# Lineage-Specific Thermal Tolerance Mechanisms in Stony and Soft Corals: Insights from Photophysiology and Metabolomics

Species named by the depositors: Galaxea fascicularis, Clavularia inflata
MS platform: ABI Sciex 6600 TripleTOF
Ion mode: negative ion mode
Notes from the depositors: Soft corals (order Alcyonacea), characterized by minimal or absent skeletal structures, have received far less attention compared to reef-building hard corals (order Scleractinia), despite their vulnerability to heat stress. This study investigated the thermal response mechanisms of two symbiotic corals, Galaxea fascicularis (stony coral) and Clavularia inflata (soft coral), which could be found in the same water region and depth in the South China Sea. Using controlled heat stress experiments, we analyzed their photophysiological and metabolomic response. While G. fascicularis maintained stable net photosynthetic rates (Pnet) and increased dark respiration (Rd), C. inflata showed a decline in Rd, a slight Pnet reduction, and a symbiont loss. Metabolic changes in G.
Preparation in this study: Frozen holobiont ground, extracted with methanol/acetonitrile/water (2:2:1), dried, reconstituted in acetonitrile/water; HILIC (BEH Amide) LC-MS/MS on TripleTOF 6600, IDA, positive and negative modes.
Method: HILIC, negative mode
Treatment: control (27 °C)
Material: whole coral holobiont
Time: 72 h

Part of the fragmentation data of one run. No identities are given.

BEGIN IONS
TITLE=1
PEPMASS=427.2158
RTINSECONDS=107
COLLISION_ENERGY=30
59.0136 163
61.9898 234
63.9624 170
79.9584 190
96.9597 209
107.0455 88
129.0151 96
183.0970 172
231.0968 483
231.1089 999
265.1466 345
327.2393 307
329.2536 654
347.2644 356
357.1962 80
365.2871 810
383.2877 498
409.2741 257
END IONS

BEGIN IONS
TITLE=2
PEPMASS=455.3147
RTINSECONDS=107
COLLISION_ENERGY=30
61.9898 64
393.3063 97
411.3221 132
419.2922 150
437.3082 204
455.3108 999
END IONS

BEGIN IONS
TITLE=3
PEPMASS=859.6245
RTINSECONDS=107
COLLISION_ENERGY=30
61.9887 952
349.1996 47
738.5966 46
755.5849 146
782.6123 47
784.5714 47
785.5757 259
797.6656 63
798.6409 63
799.6247 79
799.6396 48
799.6617 55
810.6370 136
810.6760 64
812.6498 128
813.6677 96
846.6229 334
859.6371 999
END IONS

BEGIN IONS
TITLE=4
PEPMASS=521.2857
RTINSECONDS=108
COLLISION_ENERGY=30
152.9958 91
227.0363 45
293.2470 999
521.2849 738
END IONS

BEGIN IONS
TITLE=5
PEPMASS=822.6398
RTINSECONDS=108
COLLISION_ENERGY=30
119.0384 5
642.5634 30
660.5807 9
660.6067 24
781.5941 33
784.6146 36
784.6415 20
806.6059 27
822.6482 999
END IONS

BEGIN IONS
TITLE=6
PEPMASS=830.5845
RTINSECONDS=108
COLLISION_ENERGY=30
61.9885 68
103.0034 73
709.5181 76
726.5504 231
753.5368 47
755.5721 126
756.5530 47
756.5904 449
770.6047 48
778.5820 64
780.5940 999
780.6587 64
783.6226 64
784.6367 40
794.5995 250
794.6249 414
812.5806 196
END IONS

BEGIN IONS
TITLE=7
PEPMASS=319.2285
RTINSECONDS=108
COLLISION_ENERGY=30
139.0792 138
157.1255 999
161.0476 49
161.0957 395
263.1576 189
275.2284 65
275.2505 322
END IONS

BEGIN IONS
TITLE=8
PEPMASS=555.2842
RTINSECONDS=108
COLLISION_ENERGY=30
225.0091 9
555.2858 999
END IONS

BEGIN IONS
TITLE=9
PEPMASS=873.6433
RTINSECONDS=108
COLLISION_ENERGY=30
61.9884 817
648.5967 35
769.6255 49
810.6521 487
813.6445 176
823.5983 56
873.6475 999
END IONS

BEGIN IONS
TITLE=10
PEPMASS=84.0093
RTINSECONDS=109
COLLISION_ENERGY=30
40.0206 999
END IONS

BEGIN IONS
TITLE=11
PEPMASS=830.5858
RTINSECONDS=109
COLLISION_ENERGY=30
61.9897 14
103.0055 14
303.2367 18
331.2646 20
614.5747 17
726.5493 73
750.5528 14
756.5930 101
768.5778 44
770.5983 27
778.5718 63
780.5558 37
780.5884 212
783.6137 16
794.6166 175
812.5784 29
824.5649 13
830.5900 999
END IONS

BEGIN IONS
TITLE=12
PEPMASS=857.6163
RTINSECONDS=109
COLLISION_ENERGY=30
61.9885 258
736.5276 84
737.5523 40
783.6188 55
795.6066 49
797.6351 999
810.6544 63
811.6425 49
857.6104 396
END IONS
